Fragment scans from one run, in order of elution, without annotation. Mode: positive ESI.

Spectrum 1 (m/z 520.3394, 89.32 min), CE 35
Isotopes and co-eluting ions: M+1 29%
mz,intensity
183.992,191
502.403,999

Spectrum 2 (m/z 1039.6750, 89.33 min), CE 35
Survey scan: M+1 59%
mz,intensity
444.415,16
502.436,262
503.437,344
504.489,133
520.418,999
521.383,844
522.446,330
534.419,55
535.474,92
536.383,20
623.444,92
624.333,93
625.463,28
981.707,18

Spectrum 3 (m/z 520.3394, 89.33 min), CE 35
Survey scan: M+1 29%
mz,intensity
184.074,119
185.029,43
186.070,29
502.420,51
503.490,242
504.448,999

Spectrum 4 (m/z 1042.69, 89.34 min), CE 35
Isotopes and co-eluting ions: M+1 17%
mz,intensity
502.516,299
503.502,312
504.459,343
505.399,62
520.393,593
521.343,999
522.394,982
523.452,308
534.441,48
535.442,103
536.576,28
624.354,107
625.377,80
982.600,33

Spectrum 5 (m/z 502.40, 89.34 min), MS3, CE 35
mz,intensity
162.987,28
173.254,17
180.839,17
184.282,11
263.342,12
301.438,14
319.316,10
443.339,999

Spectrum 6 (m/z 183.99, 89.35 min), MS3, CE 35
mz,intensity
85.984,999
124.905,453
166.270,24

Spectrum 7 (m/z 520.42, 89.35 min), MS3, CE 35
mz,intensity
184.044,244
502.461,999

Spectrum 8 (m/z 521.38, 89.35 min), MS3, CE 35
mz,intensity
184.054,146
185.065,47
444.401,32
503.524,999

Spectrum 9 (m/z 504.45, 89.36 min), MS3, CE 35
mz,intensity
162.991,31
163.938,33
166.008,11
180.982,36
182.648,13
184.978,35
188.053,17
191.227,12
234.287,22
444.482,218
445.368,999

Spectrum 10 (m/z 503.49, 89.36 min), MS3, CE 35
mz,intensity
163.073,13
163.992,13
263.364,11
308.313,19
443.363,180
444.299,999
445.380,109

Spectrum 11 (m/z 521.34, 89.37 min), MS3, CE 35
mz,intensity
184.092,355
185.143,34
503.513,999

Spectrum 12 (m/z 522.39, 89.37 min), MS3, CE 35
mz,intensity
184.059,61
185.156,42
186.037,66
502.421,50
504.492,999

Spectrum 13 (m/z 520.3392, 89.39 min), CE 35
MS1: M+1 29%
mz,intensity
184.014,186
185.113,20
502.446,999
503.423,529

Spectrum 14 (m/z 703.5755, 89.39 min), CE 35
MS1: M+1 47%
mz,intensity
364.338,26
390.938,28
524.154,19
577.612,61
580.036,16
599.215,12
626.523,66
667.426,16
684.023,27
684.971,111
685.575,999

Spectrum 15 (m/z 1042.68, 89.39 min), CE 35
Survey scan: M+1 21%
mz,intensity
502.335,292
503.524,429
505.452,57
520.475,667
521.340,760
522.425,999
523.296,367
534.365,86
535.286,93
536.774,31
537.482,37
566.372,46
625.300,53
982.653,35

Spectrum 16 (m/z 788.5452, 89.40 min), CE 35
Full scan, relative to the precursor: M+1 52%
mz,intensity
342.425,17
435.012,11
522.427,10
523.648,14
603.922,341
604.641,999
676.679,14
691.113,23
744.231,11
772.196,11

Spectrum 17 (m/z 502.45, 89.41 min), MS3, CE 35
mz,intensity
163.028,31
180.932,15
263.266,12
307.373,15
319.324,12
443.295,999
444.344,163

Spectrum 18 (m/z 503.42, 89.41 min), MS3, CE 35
mz,intensity
162.981,12
163.988,14
174.137,11
182.237,12
203.460,13
264.272,17
307.167,15
308.047,34
320.214,20
443.493,212
444.339,999

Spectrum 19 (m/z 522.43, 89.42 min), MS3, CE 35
mz,intensity
183.900,154
185.205,20
186.118,66
373.026,31
383.368,60
502.605,24
503.369,55
504.359,999

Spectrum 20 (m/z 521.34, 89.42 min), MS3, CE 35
mz,intensity
184.082,155
503.422,999

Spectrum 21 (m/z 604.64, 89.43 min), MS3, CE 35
mz,intensity
248.325,999
249.264,268
265.315,395
266.154,717
267.007,268
319.419,622
320.304,939
321.463,630
322.250,371
324.865,351
335.465,257
341.238,418
432.457,243
530.698,255

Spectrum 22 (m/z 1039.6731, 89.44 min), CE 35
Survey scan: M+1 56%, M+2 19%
mz,intensity
502.451,374
520.389,999
534.437,74
623.413,89
980.747,17

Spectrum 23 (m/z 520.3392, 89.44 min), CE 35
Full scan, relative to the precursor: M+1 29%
mz,intensity
184.014,203
185.038,12
502.407,999
503.518,345

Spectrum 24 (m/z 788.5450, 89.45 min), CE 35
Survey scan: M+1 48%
mz,intensity
522.504,12
603.537,999
690.298,15

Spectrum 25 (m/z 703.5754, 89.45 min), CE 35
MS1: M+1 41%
mz,intensity
339.073,15
397.426,14
422.376,24
563.440,58
626.479,16
627.743,56
685.501,999
686.567,227
687.407,29

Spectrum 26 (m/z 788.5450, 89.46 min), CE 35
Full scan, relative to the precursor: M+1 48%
mz,intensity
603.634,205
604.618,999
691.674,26

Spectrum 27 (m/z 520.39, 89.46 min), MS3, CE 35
mz,intensity
184.034,258
502.420,999

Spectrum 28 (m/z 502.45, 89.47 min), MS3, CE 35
mz,intensity
162.972,55
172.873,14
289.456,16
307.504,10
443.252,999

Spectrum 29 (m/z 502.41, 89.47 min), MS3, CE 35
mz,intensity
163.010,17
180.869,19
307.270,27
319.431,14
443.290,999
444.314,73

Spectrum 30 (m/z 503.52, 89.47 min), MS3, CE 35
mz,intensity
162.965,30
164.100,17
165.269,11
180.966,12
230.291,10
262.389,12
302.355,15
443.569,226
444.428,999

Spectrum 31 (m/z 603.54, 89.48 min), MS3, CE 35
mz,intensity
175.004,267
245.228,133
247.481,249
263.196,707
265.422,999
267.136,234
277.245,257
319.318,886
323.571,108
341.335,659
345.442,194
501.367,141
529.573,702
585.836,116

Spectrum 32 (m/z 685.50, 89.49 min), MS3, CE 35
mz,intensity
280.327,87
502.666,166
626.539,999

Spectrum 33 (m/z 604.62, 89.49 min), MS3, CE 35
mz,intensity
235.144,382
246.229,283
264.068,783
266.291,696
267.058,722
268.099,286
319.204,297
320.344,753
321.344,396
323.613,464
341.954,285
460.874,269
494.320,286
530.647,999

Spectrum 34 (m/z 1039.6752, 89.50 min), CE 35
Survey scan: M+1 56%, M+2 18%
mz,intensity
443.379,10
502.409,374
520.329,999
520.989,11
534.502,77
623.272,93
980.505,23
1021.373,10

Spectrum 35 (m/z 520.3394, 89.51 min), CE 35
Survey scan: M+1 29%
mz,intensity
184.072,188
185.067,18
502.428,999
503.472,362

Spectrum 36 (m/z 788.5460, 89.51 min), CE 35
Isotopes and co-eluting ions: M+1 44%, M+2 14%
mz,intensity
603.498,999

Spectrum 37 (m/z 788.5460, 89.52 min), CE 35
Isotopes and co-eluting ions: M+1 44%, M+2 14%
mz,intensity
502.612,13
522.309,10
602.951,24
603.662,416
604.628,999
627.407,17
690.617,28
691.254,12
691.913,11
770.668,12

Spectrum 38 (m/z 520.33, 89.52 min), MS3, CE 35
mz,intensity
184.075,130
257.895,10
502.473,999

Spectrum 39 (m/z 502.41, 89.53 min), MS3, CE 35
mz,intensity
175.179,15
307.442,25
394.692,10
443.248,999
443.958,27

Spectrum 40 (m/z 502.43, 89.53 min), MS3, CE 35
mz,intensity
162.985,19
264.229,11
307.466,12
443.276,999
444.352,97

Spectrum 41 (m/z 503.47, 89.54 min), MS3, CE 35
mz,intensity
152.167,11
158.186,17
162.906,24
180.881,15
263.178,11
264.286,35
308.445,14
443.445,208
444.282,999

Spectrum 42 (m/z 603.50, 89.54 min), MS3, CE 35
mz,intensity
193.017,94
245.133,210
247.269,145
249.237,135
263.202,625
265.259,999
267.485,79
319.376,114
339.395,153
341.162,233
399.191,82
529.714,113
547.296,143
585.877,155

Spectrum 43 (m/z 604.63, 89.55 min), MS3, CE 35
mz,intensity
175.284,402
204.140,124
249.574,177
255.308,238
263.252,211
264.263,397
265.236,999
266.251,422
302.285,308
320.354,361
342.505,237
413.079,106

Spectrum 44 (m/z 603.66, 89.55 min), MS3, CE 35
mz,intensity
246.661,336
265.299,464
285.223,719
301.066,777
324.547,945
511.033,209
529.954,999
549.454,794

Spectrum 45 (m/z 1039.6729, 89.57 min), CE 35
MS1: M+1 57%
mz,intensity
502.358,293
520.377,999
534.424,61
623.251,73
980.468,23

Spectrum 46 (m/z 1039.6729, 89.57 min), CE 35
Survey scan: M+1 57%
mz,intensity
443.409,11
502.445,333
503.467,37
520.375,999
521.439,135
534.411,65
535.440,13
623.313,118
624.391,14
980.559,16
981.559,12

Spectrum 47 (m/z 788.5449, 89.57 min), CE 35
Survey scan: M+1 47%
mz,intensity
603.512,999

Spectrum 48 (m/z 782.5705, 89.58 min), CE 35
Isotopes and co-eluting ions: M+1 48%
mz,intensity
498.485,396
500.679,999
526.312,928
550.574,468
640.787,744

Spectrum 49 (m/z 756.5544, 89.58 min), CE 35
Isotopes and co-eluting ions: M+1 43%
mz,intensity
397.701,213
444.462,147
496.084,747
500.514,779
565.440,171
568.701,650
571.446,227
606.614,730
614.563,999
615.504,571
738.717,422

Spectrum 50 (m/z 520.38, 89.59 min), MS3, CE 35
mz,intensity
184.032,177
502.413,999

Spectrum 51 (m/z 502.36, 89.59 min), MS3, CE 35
mz,intensity
163.020,18
289.289,31
307.455,10
443.333,999

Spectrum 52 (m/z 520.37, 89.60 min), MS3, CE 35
mz,intensity
183.987,213
258.230,10
502.462,999

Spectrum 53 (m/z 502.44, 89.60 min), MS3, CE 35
mz,intensity
163.198,22
221.175,25
301.178,37
322.581,11
443.265,999
444.362,395
460.745,74

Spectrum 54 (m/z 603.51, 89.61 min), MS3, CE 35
mz,intensity
177.275,295
189.101,208
217.185,156
226.930,153
245.306,356
247.017,779
263.184,470
265.340,999
279.109,135
291.164,147
319.305,489
321.361,161
529.458,469
547.489,440

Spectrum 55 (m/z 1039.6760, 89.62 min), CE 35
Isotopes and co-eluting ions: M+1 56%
mz,intensity
502.413,322
503.517,86
520.367,999
521.378,208
534.451,75
535.513,12
623.305,112
624.394,30
980.631,13

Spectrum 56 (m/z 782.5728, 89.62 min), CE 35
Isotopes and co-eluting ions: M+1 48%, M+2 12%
mz,intensity
386.237,611
500.585,267
551.251,903
597.268,550
599.241,999
725.375,496

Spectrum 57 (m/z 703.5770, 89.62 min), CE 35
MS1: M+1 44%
mz,intensity
321.244,48
450.521,50
465.504,143
520.575,77
543.352,78
563.525,169
564.672,209
626.578,78
628.323,98
631.279,48
646.704,60
659.055,44
686.557,999
687.661,629

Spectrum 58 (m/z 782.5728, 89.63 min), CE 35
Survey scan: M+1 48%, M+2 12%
mz,intensity
262.155,912
263.197,100
287.796,309
333.109,437
502.304,999
505.233,189
520.474,317
522.572,225
524.523,138
526.492,176
527.313,639
584.939,511
721.395,442
765.827,778

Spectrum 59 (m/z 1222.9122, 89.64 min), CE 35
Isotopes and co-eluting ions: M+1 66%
mz,intensity
502.607,54
515.177,59
520.415,280
534.510,171
644.345,19
685.508,17
703.361,999
806.505,85
890.238,61
916.028,49
955.244,21
990.992,24
1090.155,97

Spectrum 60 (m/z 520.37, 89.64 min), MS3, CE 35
mz,intensity
184.066,212
502.392,999

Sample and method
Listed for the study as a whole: food metagenome, blank sample
Acquired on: LTQ-FT (Thermo Fisher Scientific)
Sample: organism: food metagenome; food: Bread
Study: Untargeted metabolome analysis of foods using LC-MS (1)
